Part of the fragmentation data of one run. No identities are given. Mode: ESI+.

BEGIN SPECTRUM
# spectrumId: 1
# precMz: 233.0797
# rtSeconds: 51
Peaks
<111.0461, 48> <151.0714, 27> <155.0760, 42> <159.0795, 19> <173.0814, 33> <179.1084, 41>
<197.9151, 19> <208.9615, 44> <215.0181, 27> <215.1313, 38> <217.1114, 137> <233.0783, 999>
END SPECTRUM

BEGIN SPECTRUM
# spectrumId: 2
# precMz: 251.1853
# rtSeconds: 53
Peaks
<99.0787, 90> <101.0599, 118> <117.0911, 468> <118.0934, 68> <139.1183, 70> <175.1365, 226>
<177.0154, 66> <193.0790, 99> <193.1428, 66> <205.1618, 71> <215.1428, 67> <216.9491, 82>
<233.1496, 109> <251.1857, 999>
END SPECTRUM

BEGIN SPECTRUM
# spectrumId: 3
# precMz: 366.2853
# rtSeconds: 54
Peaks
<99.0821, 161> <113.0612, 218> <115.0756, 272> <117.0930, 295> <157.1200, 404> <173.1180, 142>
<173.1467, 156> <209.0773, 140> <210.0243, 165> <215.1675, 267> <233.1757, 269> <313.2074, 146>
<325.8833, 185> <349.2563, 999>
END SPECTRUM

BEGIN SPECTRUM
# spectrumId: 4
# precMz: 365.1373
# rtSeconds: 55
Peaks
<115.0749, 89> <117.0905, 122> <157.1231, 360> <175.1337, 133> <193.1469, 82> <195.0995, 65>
<209.1242, 58> <220.1667, 58> <285.0858, 56> <318.0371, 66> <347.3224, 61> <349.2559, 706>
<354.3824, 82> <365.1364, 999>
END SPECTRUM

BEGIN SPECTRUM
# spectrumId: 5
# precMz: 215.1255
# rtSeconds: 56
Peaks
<82.0272, 50> <105.0333, 109> <133.0987, 43> <134.1367, 64> <139.0775, 67> <159.0263, 42>
<160.0178, 49> <169.0996, 44> <170.0878, 45> <173.0863, 48> <179.1096, 75> <199.0962, 144>
<207.1043, 61> <215.1264, 999>
END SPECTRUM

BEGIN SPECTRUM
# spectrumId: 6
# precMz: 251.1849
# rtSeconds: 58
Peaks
<91.0588, 76> <100.1150, 102> <117.0903, 468> <118.0951, 188> <135.0989, 111> <137.0610, 79>
<167.1084, 124> <175.1303, 240> <191.0667, 98> <211.0184, 120> <215.0631, 94> <233.1159, 98>
<233.1679, 99> <251.1851, 999>
END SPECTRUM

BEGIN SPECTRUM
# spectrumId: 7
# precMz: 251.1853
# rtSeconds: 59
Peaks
<95.1004, 161> <105.0680, 132> <117.0923, 853> <135.0768, 141> <135.1050, 215> <175.1322, 271>
<193.1478, 160> <209.0814, 135> <234.9540, 136> <235.1496, 192> <235.1837, 152> <236.1565, 129>
<249.1521, 195> <251.1835, 999>
END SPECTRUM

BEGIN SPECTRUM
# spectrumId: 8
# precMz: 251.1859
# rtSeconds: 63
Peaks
<85.0685, 121> <87.0376, 130> <101.0579, 187> <113.0588, 142> <117.0925, 900> <135.0990, 111>
<149.0921, 189> <173.1426, 128> <175.1347, 470> <191.0640, 114> <217.1062, 125> <217.1441, 111>
<235.1528, 167> <251.1851, 999>
END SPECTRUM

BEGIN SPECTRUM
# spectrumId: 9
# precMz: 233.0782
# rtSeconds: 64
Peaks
<111.0440, 48> <139.9638, 45> <151.0763, 49> <153.0937, 84> <155.0718, 59> <173.0817, 82>
<183.0903, 91> <197.1147, 62> <213.9302, 68> <213.9729, 48> <215.0594, 47> <217.1061, 291>
<217.1463, 93> <233.0791, 999>
END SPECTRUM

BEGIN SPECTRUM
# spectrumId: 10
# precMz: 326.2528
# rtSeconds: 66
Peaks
<117.0929, 300> <149.0606, 100> <175.1294, 196> <193.1421, 101> <194.0025, 97> <211.0911, 138>
<233.1740, 210> <251.1784, 111> <266.2695, 99> <289.1715, 109> <307.2006, 106> <307.2455, 98>
<309.2241, 999> <310.2276, 289>
END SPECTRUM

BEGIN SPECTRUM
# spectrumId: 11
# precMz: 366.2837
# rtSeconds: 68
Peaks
<99.0799, 531> <101.0570, 101> <117.0921, 302> <151.0926, 104> <157.1219, 999> <175.1309, 532>
<183.1012, 145> <207.2130, 89> <233.0799, 131> <274.9033, 97> <284.0440, 89> <347.3187, 170>
<349.2593, 884> <351.2623, 106>
END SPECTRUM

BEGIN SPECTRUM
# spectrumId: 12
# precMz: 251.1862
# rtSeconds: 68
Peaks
<99.0798, 105> <109.0630, 110> <113.0569, 89> <117.0910, 999> <127.1557, 91> <157.1066, 110>
<175.1288, 126> <175.1604, 98> <193.1458, 87> <194.1525, 122> <223.0485, 78> <235.1271, 80>
<235.1528, 84> <251.1856, 682>
END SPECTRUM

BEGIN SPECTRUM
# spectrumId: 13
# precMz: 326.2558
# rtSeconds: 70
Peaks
<98.9166, 154> <99.0799, 160> <115.0720, 148> <117.0902, 693> <129.0591, 148> <175.1331, 288>
<193.1476, 180> <209.1509, 243> <233.1883, 145> <235.9860, 139> <279.2336, 139> <293.2041, 149>
<309.2275, 999> <310.2287, 507>
END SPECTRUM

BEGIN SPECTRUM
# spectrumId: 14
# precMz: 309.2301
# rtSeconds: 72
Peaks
<99.0818, 151> <101.0641, 130> <115.0753, 123> <117.0909, 493> <157.1245, 351> <173.1541, 131>
<211.1609, 103> <226.9650, 98> <273.2094, 98> <291.2159, 999> <292.2126, 111> <292.2403, 185>
<293.2107, 237> <309.2278, 607>
END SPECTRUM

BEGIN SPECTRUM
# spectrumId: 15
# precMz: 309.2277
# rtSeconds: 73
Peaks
<99.0833, 157> <101.0639, 165> <117.0907, 493> <137.1312, 132> <157.1301, 441> <193.1538, 117>
<215.1662, 159> <216.0140, 142> <225.1483, 128> <249.1135, 166> <261.0427, 121> <291.2170, 999>
<293.2302, 191> <309.2267, 267>
END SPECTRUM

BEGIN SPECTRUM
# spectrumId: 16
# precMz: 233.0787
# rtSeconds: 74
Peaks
<123.0760, 35> <127.0766, 44> <151.0785, 44> <154.0946, 33> <156.0716, 44> <197.1161, 46>
<209.0286, 37> <213.9286, 60> <214.9231, 29> <217.1090, 350> <217.1439, 115> <217.1725, 37>
<218.1441, 31> <233.0804, 999>
END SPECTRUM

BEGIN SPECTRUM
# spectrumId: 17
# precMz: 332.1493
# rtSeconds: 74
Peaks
<105.0354, 42> <149.0599, 999> <150.0647, 106>
END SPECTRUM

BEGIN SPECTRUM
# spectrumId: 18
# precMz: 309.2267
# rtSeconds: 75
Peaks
<99.0801, 150> <117.0894, 528> <157.1210, 240> <157.1485, 79> <169.1205, 145> <175.1305, 298>
<176.1413, 81> <215.1625, 100> <233.1717, 101> <251.1252, 97> <291.2179, 999> <292.2182, 269>
<298.1436, 78> <309.2281, 163>
END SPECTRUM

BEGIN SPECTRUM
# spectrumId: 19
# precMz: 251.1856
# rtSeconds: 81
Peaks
<101.0672, 148> <117.0925, 999> <131.0660, 93> <135.1208, 148> <174.9353, 95> <175.1109, 140>
<175.1380, 458> <189.0967, 114> <215.0843, 81> <232.1639, 85> <233.1803, 86> <234.9551, 136>
<235.1310, 78> <251.1874, 931>
END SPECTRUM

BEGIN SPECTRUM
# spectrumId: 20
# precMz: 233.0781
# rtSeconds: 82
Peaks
<101.0567, 29> <109.0951, 30> <131.0826, 24> <137.0955, 46> <155.0660, 49> <155.1018, 33>
<172.0171, 38> <173.0833, 84> <199.1309, 28> <211.0716, 46> <217.1107, 138> <217.1387, 23>
<233.0777, 999>
END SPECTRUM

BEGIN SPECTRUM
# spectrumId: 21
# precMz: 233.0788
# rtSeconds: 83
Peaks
<101.0585, 55> <129.0534, 10> <150.9153, 28> <151.0759, 16> <153.1009, 22> <166.0271, 29>
<198.1143, 17> <215.1317, 18> <217.1072, 166> <217.1456, 78> <218.1107, 19> <218.1418, 9>
<233.0789, 999>
END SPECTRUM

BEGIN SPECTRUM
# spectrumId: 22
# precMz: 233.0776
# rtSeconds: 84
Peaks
<99.0884, 21> <107.0839, 31> <171.0707, 37> <183.1026, 29> <197.0042, 34> <199.1298, 26>
<199.1454, 25> <207.0544, 34> <214.9280, 26> <215.0623, 26> <217.1034, 137> <217.1507, 24>
<218.1112, 30> <233.0773, 999>
END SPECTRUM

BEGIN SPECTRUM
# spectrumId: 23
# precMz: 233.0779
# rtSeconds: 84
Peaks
<107.0714, 28> <125.0978, 23> <137.1364, 28> <151.9240, 24> <173.0854, 46> <179.1435, 28>
<190.9604, 20> <204.1629, 21> <215.0730, 45> <215.1350, 30> <217.1050, 171> <217.1419, 51>
<217.1699, 20> <233.0783, 999>
END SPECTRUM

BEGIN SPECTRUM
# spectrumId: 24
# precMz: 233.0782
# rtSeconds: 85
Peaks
<101.0548, 36> <125.0960, 38> <151.0735, 35> <157.1004, 37> <173.0892, 50> <197.1172, 31>
<197.1551, 47> <199.0961, 32> <199.1321, 31> <215.0869, 38> <215.1332, 33> <217.1082, 190>
<217.1437, 125> <233.0789, 999>
END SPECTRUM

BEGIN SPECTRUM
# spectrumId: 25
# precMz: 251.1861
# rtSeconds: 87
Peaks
<113.0614, 81> <117.0929, 999> <140.0684, 42> <149.1382, 146> <175.1323, 101> <193.1376, 177>
<196.0991, 103> <209.1099, 138> <209.9618, 100> <216.0864, 61> <232.9273, 42> <235.0507, 75>
<235.1535, 94> <251.1877, 838>
END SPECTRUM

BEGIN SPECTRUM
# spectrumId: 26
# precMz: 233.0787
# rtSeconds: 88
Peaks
<111.0772, 26> <121.0649, 32> <124.0431, 34> <155.0736, 24> <169.0896, 32> <173.0802, 74>
<181.1212, 29> <199.1081, 29> <205.1073, 14> <214.9430, 34> <215.1317, 13> <217.0638, 24>
<217.1073, 231> <233.0788, 999>
END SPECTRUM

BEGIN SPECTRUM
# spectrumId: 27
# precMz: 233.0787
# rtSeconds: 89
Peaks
<99.0784, 32> <101.0591, 52> <116.9887, 49> <123.0797, 42> <125.1333, 43> <170.9810, 35>
<173.0878, 52> <191.1230, 32> <199.0019, 34> <215.1337, 44> <217.1061, 337> <217.1316, 74>
<217.2368, 41> <233.0776, 999>
END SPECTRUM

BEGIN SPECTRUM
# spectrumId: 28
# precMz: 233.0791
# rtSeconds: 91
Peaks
<123.0820, 22> <153.0924, 34> <155.0700, 20> <157.1060, 23> <169.0860, 27> <173.0813, 35>
<174.0525, 29> <187.1173, 34> <199.1098, 26> <215.0336, 31> <217.1123, 136> <217.1453, 108>
<217.1752, 32> <233.0789, 999>
END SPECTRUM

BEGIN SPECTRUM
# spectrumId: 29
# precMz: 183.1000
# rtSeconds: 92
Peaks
<105.0352, 81> <108.0531, 96> <121.0694, 104> <124.0836, 67> <125.0586, 78> <147.0826, 120>
<155.0707, 104> <159.9672, 215> <160.9711, 65> <165.0044, 76> <165.0916, 131> <166.0936, 94>
<167.1471, 69> <183.1019, 999>
END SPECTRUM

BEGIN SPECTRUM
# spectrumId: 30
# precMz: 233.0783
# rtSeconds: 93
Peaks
<101.0634, 39> <111.0428, 27> <117.0510, 28> <177.0377, 26> <197.0828, 34> <198.1365, 30>
<199.1342, 92> <213.9227, 28> <215.1285, 27> <215.2089, 28> <217.1076, 137> <217.1449, 74>
<225.0596, 31> <233.0795, 999>
END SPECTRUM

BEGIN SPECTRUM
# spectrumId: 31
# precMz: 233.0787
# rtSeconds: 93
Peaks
<155.0683, 49> <157.0876, 35> <173.0786, 34> <179.0757, 40> <197.1189, 30> <198.9293, 27>
<208.9724, 37> <209.0726, 71> <215.0607, 37> <217.1074, 261> <217.1428, 118> <217.2145, 27>
<233.0791, 999>
END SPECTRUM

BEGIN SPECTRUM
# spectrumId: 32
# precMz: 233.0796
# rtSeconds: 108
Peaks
<99.0806, 30> <101.0603, 20> <162.1127, 21> <167.0375, 21> <169.1512, 26> <173.0816, 11>
<179.1182, 24> <199.0956, 19> <211.0394, 29> <214.9982, 14> <217.1068, 181> <217.1408, 53>
<217.1736, 27> <233.0805, 999>
END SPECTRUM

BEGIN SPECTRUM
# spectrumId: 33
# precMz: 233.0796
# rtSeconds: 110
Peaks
<157.0918, 26> <163.1241, 32> <171.1383, 30> <183.0798, 36> <191.1034, 27> <199.1412, 25>
<215.1347, 27> <215.1568, 30> <216.0519, 34> <216.1335, 35> <217.1037, 123> <217.1409, 104>
<218.1138, 28> <233.0794, 999>
END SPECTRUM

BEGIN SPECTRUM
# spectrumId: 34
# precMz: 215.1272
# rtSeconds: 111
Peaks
<99.0806, 108> <115.0750, 170> <123.0746, 86> <137.1342, 140> <139.0719, 92> <151.0702, 153>
<180.9510, 97> <186.9359, 139> <196.0121, 148> <215.1277, 999>
END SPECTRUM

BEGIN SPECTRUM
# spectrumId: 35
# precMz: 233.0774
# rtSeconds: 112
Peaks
<93.0716, 39> <99.0794, 34> <105.0311, 30> <115.0712, 38> <115.1159, 34> <155.9788, 47>
<169.9502, 34> <197.1188, 109> <199.1311, 40> <216.0610, 28> <217.0688, 30> <217.1052, 105>
<217.1450, 68> <233.0786, 999>
END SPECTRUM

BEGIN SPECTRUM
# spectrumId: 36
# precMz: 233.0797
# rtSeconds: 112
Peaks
<101.0604, 44> <115.0827, 72> <125.0939, 39> <142.0962, 56> <149.9748, 35> <155.0690, 43>
<191.0231, 42> <204.0518, 43> <214.9229, 26> <216.1025, 56> <217.1037, 103> <217.1469, 39>
<218.1156, 37> <233.0793, 999>
END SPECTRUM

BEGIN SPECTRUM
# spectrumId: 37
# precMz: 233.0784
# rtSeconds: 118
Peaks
<121.0291, 34> <151.0730, 22> <155.0685, 28> <165.0624, 30> <173.0773, 30> <173.1203, 22>
<179.1099, 33> <197.0110, 32> <212.1334, 38> <215.1275, 30> <217.1050, 121> <217.1422, 62>
<231.1156, 21> <233.0792, 999>
END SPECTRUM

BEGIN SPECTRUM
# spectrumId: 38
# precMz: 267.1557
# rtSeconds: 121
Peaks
<122.1082, 84> <127.1104, 100> <133.0834, 63> <136.1048, 65> <173.0498, 68> <181.1246, 80>
<213.0531, 103> <232.1387, 62> <249.1191, 88> <249.1485, 72> <249.1991, 85> <251.1873, 436>
<265.1524, 82> <267.1562, 999>
END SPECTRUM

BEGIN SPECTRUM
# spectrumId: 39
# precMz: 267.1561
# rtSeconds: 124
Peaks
<97.0231, 81> <99.0462, 87> <115.0409, 81> <127.1179, 76> <135.1029, 117> <158.9983, 98>
<173.0955, 96> <195.1191, 84> <202.8951, 75> <207.1380, 75> <231.0929, 105> <249.1590, 112>
<251.1884, 298> <267.1558, 999>
END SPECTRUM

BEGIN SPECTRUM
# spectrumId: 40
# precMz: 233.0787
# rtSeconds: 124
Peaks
<156.0905, 24> <173.0806, 50> <197.0088, 28> <197.1189, 21> <207.1328, 30> <214.9359, 28>
<215.1310, 70> <217.1087, 242> <217.1445, 110> <217.1670, 46> <218.1230, 29> <233.0793, 999>
END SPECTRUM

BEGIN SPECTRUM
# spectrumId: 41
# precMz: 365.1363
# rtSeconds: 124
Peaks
<115.0695, 51> <117.0903, 79> <133.0869, 60> <157.1227, 293> <157.1503, 74> <159.1413, 61>
<175.1333, 72> <215.1578, 85> <222.0830, 56> <233.1779, 83> <251.1857, 66> <349.2608, 418>
<350.2568, 63> <365.1393, 999>
END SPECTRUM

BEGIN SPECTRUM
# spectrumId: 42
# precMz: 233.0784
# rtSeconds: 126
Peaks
<154.9613, 44> <171.0489, 24> <189.1150, 28> <197.0985, 20> <197.1187, 28> <199.1445, 39>
<210.9798, 26> <215.1407, 27> <216.9986, 20> <217.1089, 131> <217.1430, 55> <218.1097, 36>
<219.9299, 28> <233.0807, 999>
END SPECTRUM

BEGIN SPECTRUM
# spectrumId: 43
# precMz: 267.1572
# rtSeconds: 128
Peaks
<117.0927, 70> <147.1220, 87> <150.1168, 63> <167.1030, 67> <170.1099, 67> <185.1172, 77>
<197.1293, 65> <209.1196, 78> <231.0473, 64> <251.0623, 65> <251.1880, 243> <252.1888, 67>
<261.0294, 85> <267.1556, 999>
END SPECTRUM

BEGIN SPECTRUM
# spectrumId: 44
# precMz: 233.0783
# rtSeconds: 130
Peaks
<101.0593, 51> <116.0813, 28> <171.0995, 30> <173.0790, 60> <189.0389, 27> <196.9243, 34>
<198.0907, 27> <199.9267, 26> <215.0905, 35> <215.1700, 35> <215.2001, 25> <217.1064, 185>
<217.1439, 77> <233.0782, 999>
END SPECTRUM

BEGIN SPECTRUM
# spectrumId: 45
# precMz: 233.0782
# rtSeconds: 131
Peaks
<87.0440, 23> <101.0610, 26> <108.1442, 26> <146.9953, 27> <173.0797, 75> <175.1125, 28>
<180.0712, 24> <189.0898, 24> <197.1132, 45> <215.0289, 26> <217.0767, 30> <217.1079, 216>
<217.1435, 102> <233.0785, 999>
END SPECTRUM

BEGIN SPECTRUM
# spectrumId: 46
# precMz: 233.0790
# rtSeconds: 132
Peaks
<140.0380, 47> <141.0879, 28> <157.0475, 34> <171.1029, 31> <173.0864, 52> <175.0334, 29>
<179.1171, 39> <199.1051, 26> <207.0645, 30> <216.1233, 28> <217.0798, 35> <217.1112, 138>
<217.1427, 41> <233.0795, 999>
END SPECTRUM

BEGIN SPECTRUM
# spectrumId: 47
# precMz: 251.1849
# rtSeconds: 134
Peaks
<101.0618, 110> <103.0774, 94> <117.0899, 896> <136.0989, 82> <158.0581, 121> <169.1190, 167>
<175.1104, 82> <193.1444, 179> <205.1187, 83> <223.0856, 100> <233.0972, 81> <233.1389, 84>
<233.1821, 129> <251.1828, 999>
END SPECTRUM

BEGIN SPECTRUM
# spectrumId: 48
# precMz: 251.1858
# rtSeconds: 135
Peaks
<117.0911, 796> <117.1185, 115> <127.0387, 108> <135.1015, 115> <151.0438, 122> <161.1255, 122>
<175.1379, 106> <191.1061, 129> <193.1432, 138> <194.1484, 107> <207.0006, 117> <222.9410, 102>
<233.1986, 96> <251.1844, 999>
END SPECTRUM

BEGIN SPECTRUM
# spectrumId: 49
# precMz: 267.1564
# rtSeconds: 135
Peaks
<117.0910, 396> <125.0612, 90> <142.1673, 91> <181.0899, 87> <181.1166, 116> <187.1425, 107>
<189.1245, 86> <191.1065, 125> <209.1176, 147> <249.1259, 92> <251.1837, 491> <252.1974, 97>
<265.1505, 103> <267.1557, 999>
END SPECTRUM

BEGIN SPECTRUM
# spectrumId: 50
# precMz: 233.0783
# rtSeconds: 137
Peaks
<101.0598, 67> <117.0966, 37> <135.1156, 28> <151.0755, 34> <159.0628, 38> <173.0831, 36>
<179.1109, 41> <181.0846, 30> <191.1163, 24> <200.9828, 36> <216.0583, 21> <217.1055, 224>
<217.1337, 38> <233.0779, 999>
END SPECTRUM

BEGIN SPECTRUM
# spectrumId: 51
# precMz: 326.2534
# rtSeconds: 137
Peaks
<117.0925, 651> <152.1150, 140> <175.1341, 323> <181.0415, 265> <193.1347, 178> <203.1888, 188>
<223.0585, 151> <276.8786, 132> <279.1175, 160> <299.2536, 127> <308.0739, 130> <309.2221, 999>
<309.2569, 155> <317.1329, 127>
END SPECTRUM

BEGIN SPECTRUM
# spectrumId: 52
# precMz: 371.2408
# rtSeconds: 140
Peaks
<196.9858, 28> <209.0449, 37> <217.0743, 51> <227.0935, 59> <259.0179, 34> <265.0879, 40>
<299.0472, 31> <311.2628, 57> <329.1921, 127> <333.2380, 37> <355.0195, 44> <369.1954, 41>
<369.2533, 35> <371.2397, 999>
END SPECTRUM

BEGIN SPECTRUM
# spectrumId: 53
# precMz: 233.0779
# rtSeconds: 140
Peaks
<97.0704, 36> <123.0787, 33> <151.1125, 35> <152.0394, 40> <159.1016, 38> <163.0292, 43>
<168.0180, 41> <197.1184, 37> <210.9527, 34> <215.1276, 60> <217.1084, 107> <217.1380, 39>
<218.1167, 49> <233.0779, 999>
END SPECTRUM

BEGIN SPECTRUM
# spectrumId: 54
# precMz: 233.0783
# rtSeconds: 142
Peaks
<101.0612, 37> <111.0434, 22> <147.1159, 32> <155.0642, 25> <169.0000, 23> <173.1556, 38>
<179.1059, 43> <189.1155, 24> <197.0768, 30> <204.1143, 23> <215.1271, 25> <217.1087, 145>
<217.1403, 52> <233.0786, 999>
END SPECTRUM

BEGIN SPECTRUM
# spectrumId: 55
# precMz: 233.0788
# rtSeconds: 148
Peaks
<111.0469, 38> <111.0779, 28> <112.9476, 28> <117.0913, 34> <123.0427, 28> <129.0551, 23>
<155.0711, 38> <173.1178, 22> <214.1130, 30> <217.0694, 22> <217.1079, 120> <217.1431, 26>
<218.0699, 38> <233.0789, 999>
END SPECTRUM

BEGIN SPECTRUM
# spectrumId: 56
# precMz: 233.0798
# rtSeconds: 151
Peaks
<89.0597, 30> <101.0631, 36> <111.0470, 27> <135.0819, 23> <167.0614, 43> <172.0657, 19>
<173.0812, 108> <175.1093, 24> <198.0158, 12> <215.1271, 30> <216.0967, 22> <217.1011, 151>
<217.1373, 35> <233.0794, 999>
END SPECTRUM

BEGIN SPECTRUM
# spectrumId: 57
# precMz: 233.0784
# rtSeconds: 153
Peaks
<109.1018, 24> <155.0688, 23> <159.1045, 22> <178.9171, 22> <193.1232, 23> <196.1375, 25>
<197.1192, 51> <198.1336, 23> <199.1287, 40> <215.0521, 22> <215.1278, 45> <217.1109, 140>
<217.1467, 51> <233.0785, 999>
END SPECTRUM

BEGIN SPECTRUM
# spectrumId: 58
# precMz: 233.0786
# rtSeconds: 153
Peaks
<111.0443, 31> <151.1503, 39> <155.0704, 53> <172.1221, 30> <196.9781, 30> <198.9551, 38>
<215.1354, 24> <217.1085, 203> <217.2336, 15> <233.0770, 999>
END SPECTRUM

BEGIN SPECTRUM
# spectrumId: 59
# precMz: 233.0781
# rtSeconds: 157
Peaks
<99.0440, 38> <99.0796, 47> <101.0583, 72> <115.0721, 49> <117.0537, 40> <127.0368, 38>
<197.0289, 35> <203.0569, 46> <206.9898, 34> <215.0216, 27> <217.1119, 50> <217.1448, 124>
<218.1497, 34> <233.0785, 999>
END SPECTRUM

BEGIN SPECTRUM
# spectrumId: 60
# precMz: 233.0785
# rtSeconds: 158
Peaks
<97.0964, 34> <99.0830, 42> <106.0688, 34> <155.0821, 36> <157.1165, 32> <159.1011, 29>
<171.1401, 34> <199.0958, 50> <203.0742, 25> <215.0263, 20> <215.0488, 30> <217.1079, 138>
<217.1449, 67> <233.0787, 999>
END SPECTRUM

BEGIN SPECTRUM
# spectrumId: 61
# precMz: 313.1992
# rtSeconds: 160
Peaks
<105.0328, 203> <123.0804, 35> <139.0780, 35> <149.0603, 699> <149.0838, 159> <163.0746, 35>
<204.9252, 38> <219.1643, 39> <267.1391, 35> <284.9380, 50> <285.0645, 59> <295.2465, 49>
<296.1673, 38> <313.2006, 999>
END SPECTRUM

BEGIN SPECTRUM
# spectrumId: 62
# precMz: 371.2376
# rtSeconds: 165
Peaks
<98.9177, 24> <158.1348, 20> <174.0796, 27> <199.0905, 25> <211.0969, 33> <265.0525, 27>
<289.2915, 33> <296.1136, 23> <329.1955, 118> <333.1297, 22> <354.2396, 19> <355.3521, 23>
<369.1206, 39> <371.2402, 999>
END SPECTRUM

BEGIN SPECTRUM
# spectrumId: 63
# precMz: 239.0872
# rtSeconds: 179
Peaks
<105.0327, 92> <106.0374, 82> <153.0872, 80> <157.0632, 114> <161.0220, 101> <163.0768, 231>
<164.0762, 112> <179.1120, 83> <205.0536, 139> <221.1117, 78> <221.1626, 109> <222.1455, 131>
<223.1424, 105> <239.0864, 999>
END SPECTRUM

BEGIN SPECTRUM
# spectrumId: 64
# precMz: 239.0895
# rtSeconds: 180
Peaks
<133.0878, 152> <163.0760, 109> <175.1081, 108> <205.1212, 89> <213.1093, 93> <215.0245, 101>
<215.0667, 78> <220.1497, 137> <221.1231, 98> <221.1753, 101> <222.1356, 108> <223.1028, 89>
<223.1337, 114> <239.0899, 999>
END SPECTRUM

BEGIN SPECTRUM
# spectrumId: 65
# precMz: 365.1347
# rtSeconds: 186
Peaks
<85.1027, 58> <99.0816, 36> <117.0927, 56> <127.1532, 34> <157.1218, 256> <163.9995, 36>
<175.1315, 36> <181.0842, 37> <213.0572, 42> <218.9214, 36> <301.1662, 36> <349.2583, 261>
<363.3082, 45> <365.1362, 999>
END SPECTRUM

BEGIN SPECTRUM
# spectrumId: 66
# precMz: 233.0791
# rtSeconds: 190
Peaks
<101.0539, 23> <137.0915, 28> <151.0723, 27> <155.0675, 25> <175.0310, 23> <197.1149, 26>
<205.0385, 25> <207.0598, 29> <213.9780, 28> <216.1310, 34> <217.1075, 188> <217.1473, 64>
<218.1112, 32> <233.0799, 999>
END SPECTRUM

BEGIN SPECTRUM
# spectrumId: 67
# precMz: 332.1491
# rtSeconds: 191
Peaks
<105.0353, 55> <149.0597, 999> <150.0637, 124>
END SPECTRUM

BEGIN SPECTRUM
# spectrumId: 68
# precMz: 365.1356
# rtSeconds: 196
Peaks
<99.0794, 54> <101.0589, 44> <117.0926, 77> <157.1239, 166> <175.1360, 127> <233.1917, 34>
<239.1251, 36> <248.0920, 38> <347.2405, 36> <349.2597, 326> <350.2612, 57> <363.1717, 38>
<363.2311, 40> <365.1352, 999>
END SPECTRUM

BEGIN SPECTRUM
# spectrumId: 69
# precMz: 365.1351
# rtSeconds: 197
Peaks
<101.0587, 29> <115.0770, 31> <157.1210, 70> <163.0729, 56> <166.0787, 34> <181.0818, 30>
<205.0864, 36> <209.1179, 30> <283.1594, 47> <309.2360, 29> <340.0988, 46> <349.2491, 141>
<351.2300, 38> <365.1370, 999>
END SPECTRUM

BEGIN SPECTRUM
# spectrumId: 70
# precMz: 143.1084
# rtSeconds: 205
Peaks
<97.0995, 124> <107.0835, 135> <124.9507, 53> <125.0984, 185> <143.1059, 999>
END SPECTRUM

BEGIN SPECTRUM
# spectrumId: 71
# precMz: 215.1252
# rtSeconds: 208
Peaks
<108.0919, 45> <134.0612, 41> <139.1078, 38> <149.9388, 48> <153.0910, 33> <154.9608, 40>
<171.0347, 27> <179.1055, 37> <196.1111, 44> <197.0107, 40> <199.1472, 40> <199.1652, 29>
<207.1361, 37> <215.1255, 999>
END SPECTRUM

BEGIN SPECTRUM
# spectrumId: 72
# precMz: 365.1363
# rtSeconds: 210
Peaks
<99.0785, 42> <101.0959, 23> <115.0795, 25> <117.0884, 37> <151.0981, 30> <157.1221, 103>
<175.1319, 78> <203.1163, 22> <227.0374, 27> <267.0494, 24> <268.9715, 26> <349.2573, 291>
<350.2613, 44> <365.1373, 999>
END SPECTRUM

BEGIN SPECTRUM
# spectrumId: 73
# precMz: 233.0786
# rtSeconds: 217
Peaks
<125.0965, 39> <139.0819, 42> <141.0790, 33> <155.0674, 43> <157.1541, 27> <169.1210, 29>
<173.0787, 45> <176.0367, 28> <181.1245, 37> <217.1061, 239> <217.1447, 26> <218.1593, 26>
<231.1165, 33> <233.0787, 999>
END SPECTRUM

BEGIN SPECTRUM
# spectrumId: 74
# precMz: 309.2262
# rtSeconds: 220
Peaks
<99.0803, 171> <101.0611, 173> <115.0748, 211> <117.0910, 470> <157.1218, 321> <175.1335, 207>
<195.1061, 150> <225.1100, 150> <233.1717, 165> <291.2211, 999> <292.2235, 292> <293.1965, 207>
<307.1552, 160> <309.2281, 338>
END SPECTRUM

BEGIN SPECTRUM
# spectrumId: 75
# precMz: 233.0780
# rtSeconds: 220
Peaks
<101.0608, 56> <115.0808, 33> <117.0884, 26> <125.0953, 38> <155.0705, 45> <163.0805, 24>
<173.0805, 46> <209.0449, 23> <215.0172, 24> <215.1326, 32> <217.1032, 121> <217.1429, 115>
<224.0370, 29> <233.0795, 999>
END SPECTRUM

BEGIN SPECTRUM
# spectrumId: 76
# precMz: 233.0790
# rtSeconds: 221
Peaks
<101.0532, 33> <145.0154, 33> <155.0655, 30> <173.0781, 116> <180.0760, 27> <190.1325, 31>
<215.1267, 36> <216.0563, 45> <216.8157, 28> <217.0796, 22> <217.1097, 184> <217.1473, 49>
<218.1110, 68> <233.0780, 999>
END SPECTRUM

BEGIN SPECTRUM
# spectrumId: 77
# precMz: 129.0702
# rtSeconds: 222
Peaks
<74.9310, 55> <103.0531, 40> <111.9646, 24> <129.0703, 999>
END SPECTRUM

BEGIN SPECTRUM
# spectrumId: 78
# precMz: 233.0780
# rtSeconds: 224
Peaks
<93.0771, 32> <121.0626, 34> <123.0815, 16> <167.1050, 32> <173.0772, 54> <181.1437, 25>
<198.1605, 28> <217.1037, 108> <217.1429, 34> <217.9311, 11> <233.0783, 999>
END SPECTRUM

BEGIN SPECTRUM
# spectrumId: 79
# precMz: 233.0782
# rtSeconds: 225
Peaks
<101.0583, 56> <111.0506, 54> <125.0940, 78> <167.9526, 33> <169.1160, 35> <171.0970, 31>
<171.1465, 51> <174.1385, 43> <175.0325, 41> <197.1115, 42> <205.0428, 63> <215.0668, 57>
<217.1102, 74> <233.0777, 999>
END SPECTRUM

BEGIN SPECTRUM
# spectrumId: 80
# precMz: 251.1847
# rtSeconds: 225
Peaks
<101.0573, 374> <111.0765, 118> <117.0912, 823> <133.0589, 121> <175.1344, 204> <191.9193, 165>
<193.1482, 118> <194.0735, 175> <200.0976, 142> <216.0233, 114> <233.0983, 156> <234.1813, 187>
<249.0427, 130> <251.1821, 999>
END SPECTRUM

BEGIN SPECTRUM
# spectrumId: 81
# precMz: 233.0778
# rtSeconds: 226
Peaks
<151.0752, 83> <153.0902, 95> <157.0924, 85> <168.9429, 70> <173.0833, 47> <197.1129, 75>
<203.9396, 44> <213.0155, 46> <215.1294, 38> <215.1531, 54> <216.1289, 54> <217.1073, 321>
<217.1395, 134> <233.0780, 999>
END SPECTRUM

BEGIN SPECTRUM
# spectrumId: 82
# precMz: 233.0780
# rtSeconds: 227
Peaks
<83.0485, 33> <101.0586, 27> <155.0757, 28> <173.0771, 28> <175.1191, 19> <179.0085, 22>
<181.1233, 21> <187.0697, 34> <203.0145, 19> <209.0405, 33> <215.0256, 24> <215.1199, 29>
<217.1076, 131> <233.0787, 999>
END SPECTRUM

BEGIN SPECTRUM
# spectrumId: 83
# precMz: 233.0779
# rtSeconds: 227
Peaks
<111.0420, 63> <117.0882, 24> <151.0696, 29> <155.0729, 22> <173.0402, 27> <173.0845, 17>
<177.1299, 22> <181.0367, 16> <199.1057, 11> <199.1744, 32> <216.1578, 16> <217.1060, 198>
<233.0787, 999>
END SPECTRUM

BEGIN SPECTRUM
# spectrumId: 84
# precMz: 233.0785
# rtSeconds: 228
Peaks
<133.0423, 48> <145.1225, 34> <155.0717, 41> <171.0264, 37> <173.0492, 38> <173.0818, 106>
<178.9328, 52> <192.0282, 30> <215.1239, 32> <217.1086, 183> <217.1543, 36> <217.2036, 31>
<218.1085, 57> <233.0785, 999>
END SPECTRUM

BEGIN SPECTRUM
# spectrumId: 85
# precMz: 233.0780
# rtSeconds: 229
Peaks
<152.9273, 18> <173.0797, 25> <174.0851, 25> <189.1137, 23> <191.0151, 31> <199.0955, 20>
<199.1306, 22> <213.0003, 25> <215.1585, 18> <216.1445, 29> <217.1102, 182> <217.1562, 27>
<224.9832, 22> <233.0774, 999>
END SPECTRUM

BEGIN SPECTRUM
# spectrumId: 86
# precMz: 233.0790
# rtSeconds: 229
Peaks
<124.0449, 32> <141.1126, 33> <147.1186, 23> <152.0802, 21> <155.0704, 25> <171.0759, 21>
<177.0386, 20> <179.1050, 22> <181.1219, 23> <198.9876, 19> <207.0550, 22> <215.1328, 35>
<217.1101, 193> <233.0780, 999>
END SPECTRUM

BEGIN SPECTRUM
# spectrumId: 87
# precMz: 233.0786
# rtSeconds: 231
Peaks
<109.0990, 43> <123.0776, 41> <129.0561, 40> <139.0701, 30> <155.0793, 52> <157.0790, 31>
<173.0065, 36> <173.0862, 33> <197.1177, 40> <199.1642, 31> <217.1062, 127> <217.1373, 48>
<218.1497, 33> <233.0786, 999>
END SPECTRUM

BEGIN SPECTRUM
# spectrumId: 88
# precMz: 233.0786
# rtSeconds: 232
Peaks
<111.0472, 38> <129.0517, 29> <149.9404, 38> <151.1131, 29> <155.0660, 34> <157.1248, 30>
<158.0813, 31> <161.0098, 41> <198.1176, 37> <215.1297, 36> <216.1713, 31> <217.1057, 238>
<217.1471, 36> <233.0779, 999>
END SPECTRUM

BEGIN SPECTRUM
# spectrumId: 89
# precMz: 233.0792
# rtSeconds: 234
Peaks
<99.0825, 51> <101.0589, 49> <155.0702, 67> <173.0823, 78> <177.0568, 47> <217.1157, 122>
<233.0788, 999>
END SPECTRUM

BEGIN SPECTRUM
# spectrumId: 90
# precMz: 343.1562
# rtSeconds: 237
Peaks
<97.0779, 65> <105.0345, 60> <105.0462, 62> <163.0754, 999> <164.0728, 51> <183.0986, 106>
<205.1199, 52> <218.1227, 52> <249.0987, 58> <250.8594, 52> <271.0525, 51> <283.1560, 55>
<325.1563, 61> <341.2639, 115>
END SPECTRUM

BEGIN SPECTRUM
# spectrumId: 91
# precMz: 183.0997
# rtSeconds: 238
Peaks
<97.0647, 122> <109.0669, 92> <110.0377, 123> <113.0584, 77> <125.0617, 186> <133.0224, 94>
<133.9780, 122> <142.0518, 88> <146.1077, 89> <155.0742, 273> <165.0910, 140> <166.0600, 86>
<181.1266, 177> <183.0978, 999>
END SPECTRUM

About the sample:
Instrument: maXis
Run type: blank
Project: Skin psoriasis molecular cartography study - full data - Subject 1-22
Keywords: Skin, Psoriasis
Accession: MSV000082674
